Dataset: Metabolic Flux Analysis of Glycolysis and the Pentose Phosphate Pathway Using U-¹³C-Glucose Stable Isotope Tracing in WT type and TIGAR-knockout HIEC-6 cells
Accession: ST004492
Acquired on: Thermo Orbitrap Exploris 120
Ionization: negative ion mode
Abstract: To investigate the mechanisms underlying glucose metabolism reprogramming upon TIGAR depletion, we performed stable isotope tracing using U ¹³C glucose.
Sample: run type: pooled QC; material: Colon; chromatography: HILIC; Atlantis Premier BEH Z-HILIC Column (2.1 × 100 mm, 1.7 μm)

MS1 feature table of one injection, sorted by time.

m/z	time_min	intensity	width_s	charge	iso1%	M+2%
767.3030	2.27	1.2e5	3	-	-	-
381.0950	2.27	1.0e6	3	1	14	-
317.1016	2.27	9.3e5	4	1	11	36
531.1977	2.27	6.3e5	4	1	48	14
299.1380	2.27	5.9e5	4	1	10	-
359.1499	2.27	5.1e5	4	1	21	-
530.1992	2.27	5.1e5	4	-	-	-
265.9512	2.27	3.8e5	4	-	-	-
265.1479	2.27	3.6e5	6	1	15	-
697.2288	2.27	3.5e5	4	1	50	-
248.0234	2.27	3.5e5	6	-	-	-
336.1101	2.27	2.3e5	4	-	-	-
267.9488	2.27	2.2e5	4	-	-	-
313.0976	2.27	2.1e5	4	-	-	-
768.3017	2.27	1.9e5	3	1	61	-
504.2635	2.27	1.8e5	4	-	-	-
602.2711	2.27	1.7e5	3	1	39	-
441.1528	2.27	1.7e5	5	-	-	-
613.2005	2.27	1.7e5	5	1	45	-
695.2322	2.27	1.6e5	3	-	-	-
224.9786	2.27	1.5e5	5	-	-	-
196.9035	2.27	1.3e5	6	-	-	-
361.1053	2.27	1.3e5	5	-	-	-
360.1073	2.27	1.2e5	4	-	-	-
353.0783	2.28	4.3e5	5	-	-	-
222.9816	2.28	4.1e5	4	-	-	-
114.9341	2.28	2.4e5	7	-	-	-
284.9996	2.28	1.6e5	7	-	-	-
849.3047	2.28	1.5e5	3	1	81	62
198.9543	2.28	1.4e5	4	-	-	-
684.2737	2.28	1.2e5	4	-	-	-
249.1356	2.28	1.2e5	3	-	-	-
629.1742	2.28	1.2e5	4	1	54	-
288.0765	2.29	5.4e5	6	-	-	-
201.0709	2.29	4.5e5	4	-	-	-
262.9524	2.29	3.2e5	4	-	-	-
272.0990	2.29	2.4e5	6	-	-	-
308.0441	2.29	2.2e5	6	-	-	-
311.9982	2.29	1.2e5	4	-	-	-
93.0206	2.30	1.0e6	2	-	-	-
265.0365	2.30	4.2e5	7	1	10	-
460.1238	2.30	4.1e5	6	1	27	-
84.9906	2.30	4.1e5	2	-	-	-
160.0376	2.30	3.1e5	2	-	-	-
145.0268	2.30	2.7e5	3	-	-	-
161.0217	2.30	2.6e5	2	-	-	-
459.1258	2.30	2.3e5	6	-	-	-
96.0203	2.30	2.3e5	2	-	-	-
135.0425	2.30	2.2e5	2	-	-	-
240.9921	2.30	1.8e5	5	-	-	-
119.0237	2.30	1.5e5	3	-	-	-
133.0269	2.30	1.5e5	4	-	-	-
146.0345	2.30	1.5e5	2	-	-	-
250.9759	2.30	1.3e5	2	-	-	-
203.0740	2.30	1.3e5	5	-	-	-
290.0318	2.30	1.2e5	7	-	-	-
626.1541	2.30	1.2e5	5	-	-	-
117.0206	2.30	1.2e5	3	-	-	-
197.8521	2.33	1.4e5	10	-	-	-
155.0462	2.34	1.5e5	5	-	-	-
252.0877	2.34	1.4e5	5	-	-	-
120.0316	2.35	1.1e6	3	1	4	-
189.0339	2.35	2.2e5	4	-	-	-
145.0268	2.35	2.2e5	2	-	-	-
161.0217	2.35	1.6e5	2	-	-	-
133.0268	2.35	1.2e5	2	-	-	-
211.9291	2.36	2.1e5	6	-	-	-
229.9298	2.36	1.3e5	7	-	-	-
190.8592	2.37	2.9e5	16	-	-	-
119.9470	2.37	1.5e5	7	-	-	-
216.8537	2.37	1.5e5	9	-	-	-
163.8403	2.38	5.4e5	10	-	-	-
132.0124	2.38	4.8e5	1	-	-	-
165.8373	2.38	4.7e5	11	-	-	-
181.0506	2.38	2.8e5	8	-	-	-
242.0782	2.38	2.7e5	3	1	13	-
167.8343	2.38	1.6e5	8	-	-	-
116.9725	2.38	1.2e5	6	-	-	-
144.8664	2.39	3.4e5	17	-	-	-
146.8634	2.39	2.4e5	16	-	-	-
192.8562	2.40	2.0e5	16	-	-	-
248.9511	2.40	3.3e5	5	-	-	-
214.0155	2.40	2.9e5	5	-	-	-
149.9191	2.40	2.4e5	7	-	-	-
308.9722	2.40	1.2e5	3	-	-	-
262.8803	2.41	7.4e5	9	-	-	-
148.9212	2.41	2.0e5	5	-	-	-
189.9710	2.41	1.8e5	8	-	-	-
314.9211	2.41	1.3e5	5	-	-	-
290.0016	2.41	1.3e5	5	-	-	-
289.8989	2.42	1.9e5	6	-	-	-
356.9285	2.42	1.7e5	5	-	-	-
216.9900	2.43	5.0e5	12	-	-	-
287.9023	2.43	4.7e5	5	-	-	-
287.0141	2.43	4.6e5	5	-	-	-
381.9707	2.43	4.6e5	5	1	16	-
359.9230	2.43	3.9e5	4	1	13	-
251.9256	2.43	2.3e5	5	-	-	-
383.9474	2.43	2.3e5	4	-	-	-
384.9457	2.43	2.2e5	5	-	-	-
